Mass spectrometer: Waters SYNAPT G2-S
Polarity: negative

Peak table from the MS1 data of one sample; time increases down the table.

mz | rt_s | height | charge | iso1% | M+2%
987.534 | 481 | 4.7e2 | - | - | -
365.163 | 481 | 4.6e2 | - | - | -
351.218 | 481 | 4.3e2 | - | - | -
515.285 | 481 | 3.9e2 | - | - | -
153.092 | 481 | 3.5e2 | - | - | -
523.281 | 482 | 2.9e3 | - | - | -
525.280 | 482 | 2.3e3 | - | - | -
508.146 | 482 | 1.8e3 | - | - | -
185.118 | 482 | 1.4e3 | - | - | -
469.295 | 482 | 1.2e3 | - | - | -
253.144 | 482 | 8.7e2 | - | - | -
227.129 | 482 | 7.9e2 | - | - | -
281.137 | 482 | 6.0e2 | - | - | -
225.113 | 482 | 5.2e2 | - | - | -
221.155 | 482 | 3.7e2 | - | - | -
609.300 | 483 | 1.7e3 | - | - | -
538.320 | 483 | 1.4e3 | - | - | -
970.497 | 483 | 4.1e2 | - | - | -
295.155 | 485 | 1.8e3 | - | - | -
652.402 | 485 | 1.3e3 | - | - | -
774.524 | 485 | 7.6e2 | - | - | -
452.923 | 485 | 6.5e2 | - | - | -
594.276 | 485 | 5.9e2 | - | - | -
527.296 | 485 | 5.8e2 | - | - | -
466.305 | 485 | 5.2e2 | - | - | -
992.481 | 485 | 4.7e2 | - | - | -
684.208 | 485 | 4.1e2 | - | - | -
315.181 | 486 | 2.3e3 | - | - | -
400.215 | 486 | 1.7e3 | - | - | -
197.155 | 486 | 1.4e3 | - | - | -
337.162 | 486 | 1.1e3 | - | - | -
361.166 | 486 | 8.3e2 | - | - | -
792.524 | 486 | 6.9e2 | - | - | -
617.224 | 486 | 6.4e2 | - | - | -
535.789 | 486 | 4.8e2 | - | - | -
333.208 | 486 | 3.6e2 | - | - | -
341.150 | 487 | 2.6e3 | - | - | -
297.616 | 487 | 2.5e3 | - | - | -
255.121 | 487 | 1.6e3 | - | - | -
187.134 | 487 | 1.3e3 | - | - | -
